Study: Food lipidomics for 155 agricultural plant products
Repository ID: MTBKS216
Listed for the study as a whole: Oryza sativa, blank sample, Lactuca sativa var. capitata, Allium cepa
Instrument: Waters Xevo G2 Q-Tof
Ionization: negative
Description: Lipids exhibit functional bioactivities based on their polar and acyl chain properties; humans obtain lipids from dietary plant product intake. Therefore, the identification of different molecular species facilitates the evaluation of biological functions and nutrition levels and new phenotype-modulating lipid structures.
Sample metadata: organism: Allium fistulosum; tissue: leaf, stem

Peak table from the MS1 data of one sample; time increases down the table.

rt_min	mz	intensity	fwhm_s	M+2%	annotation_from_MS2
3.48	767.4917	1.7e3	6	-
3.48	705.4494	1.5e3	6	-
3.49	815.5002	7.7e4	7	20
3.52	981.5811	1.7e5	6	21
3.52	936.5791	8.6e3	6	-
3.52	998.5718	5.2e3	6	-
3.52	1095.5582	3.9e3	7	-
3.52	995.5971	3.9e3	6	-
3.52	971.5524	2.4e3	7	-
3.52	973.5524	1.1e3	7	-
3.54	741.4723	4.9e4	6	-
3.54	841.5159	2.3e4	6	-
3.54	1484.9550	1.0e4	10	-
3.54	831.5041	6.3e3	7	-
3.54	839.4389	3.1e3	10	-
3.54	1033.5438	1.1e3	10	-
3.58	355.3212	1.1e4	5	-
3.58	857.5192	3.0e3	5	-
3.58	180.8421	9.2e2	22	-
3.60	822.5317	6.8e3	7	-	PC 36:6, C44H76NO8P [M+HCOO]-
3.60	528.4048	2.0e3	6	16
3.60	957.5820	1.9e3	4	-
3.63	743.4868	6.3e4	5	14	C40H72O10P-
3.63	1487.9828	6.0e3	5	-
3.63	841.4521	4.0e3	5	-
3.63	109.0406	8.2e2	13	-
3.64	844.4171	1.2e3	9	-
3.66	730.5449	1.2e4	5	-	C40H77NO10 [M-H]-
3.66	776.5523	1.2e4	5	-
3.66	707.4660	8.9e3	4	9
3.66	769.5030	4.4e3	5	8
3.66	1549.0565	4.4e3	4	-
3.66	1475.0342	3.4e3	5	-
3.66	740.5229	3.1e3	5	-
3.66	829.5177	1.8e3	4	-
3.69	817.5139	3.5e4	6	-
3.69	1551.0571	1.1e3	7	-
3.71	983.5934	4.5e4	6	-
3.71	833.5173	3.8e4	4	-	PI 34:2, C43H79O13P [M-H]-
3.71	681.4503	4.2e3	8	-
3.71	938.5905	2.3e3	6	-
3.71	997.6106	1.2e3	7	-
3.76	819.5262	4.1e5	5	17
3.76	836.5180	8.8e3	5	-
3.76	773.5221	8.8e3	5	18
3.76	933.5028	4.9e3	5	-
3.76	1549.0568	3.1e3	7	-
3.76	811.4968	3.0e3	5	-
3.76	810.5043	2.6e3	10	-
3.76	857.5482	2.5e3	5	-
3.76	369.3332	1.9e3	8	-
3.79	1520.0269	1.1e4	6	-
3.79	843.5287	4.1e3	9	-
3.82	745.5038	4.8e4	8	9	PG 34:2, C40H75O10P [M-H]-
3.82	824.5446	1.1e4	8	-	C44H78NO8P [M+HCOO]-
3.82	683.4679	8.7e3	9	-	C38H69O8P [M-H]-
3.82	736.4912	7.4e3	10	-
3.82	1430.9816	1.1e3	7	-
3.82	1599.0813	9.9e2	9	-
3.86	959.5956	8.0e4	7	19
3.86	709.4830	2.0e4	9	-	*OCC(COP(=O)(O)OC)O* with * = 2 chains, 36:4 in total, C40H71O8P [M-H]-
3.86	913.5901	8.1e3	5	-
3.86	949.5684	3.2e3	5	-
3.86	973.6108	2.1e3	7	-
3.89	976.5864	2.3e3	7	31
3.89	1003.6031	1.1e3	6	-
3.91	985.6120	3.1e4	6	18
3.91	939.6021	2.6e3	6	-
3.91	975.5816	1.6e3	4	-
3.91	761.5607	1.1e3	6	-
3.91	556.4392	9.9e2	8	-
3.93	584.5057	4.5e3	6	-
3.93	180.8381	8.7e2	22	-
3.95	383.3545	2.1e4	13	-	C24H47O3-
3.95	800.5459	1.5e4	6	13	PC 34:3, C42H78NO8P [M+HCOO]-
3.95	721.5020	1.1e4	4	-	PG 32:0, C38H75O10P [M-H]-
3.95	838.5381	2.5e3	8	-
3.95	812.5191	1.7e3	6	-
3.99	821.5440	6.5e4	5	16
3.99	826.5617	3.8e4	9	-
3.99	712.4942	1.0e4	7	-	PE 34:3, C39H72NO8P [M-H]-
3.99	1463.0270	3.6e3	9	-
3.99	845.5476	1.6e3	7	-
4.02	685.4819	3.9e4	7	10	C38H70O8P-
4.02	738.5083	3.2e4	7	12	PE 36:4, C41H74NO8P [M-H]-
4.02	748.5225	2.5e3	10	-
4.02	829.5636	1.0e3	12	-
4.02	1425.9940	1.0e3	6	-
4.05	961.6096	5.1e4	5	19
4.05	747.5163	2.9e3	13	-
4.05	978.6021	2.2e3	5	-
4.05	748.5316	9.1e2	21	-
4.08	486.4323	1.1e4	4	-
4.08	711.4977	4.1e3	7	-
4.08	847.5625	1.9e3	8	24
4.08	952.5789	1.2e3	7	-
4.13	814.5451	1.2e3	15	-
4.15	797.5431	1.2e4	5	9
4.15	742.5401	2.0e3	13	-
4.15	1560.1195	1.6e3	6	-
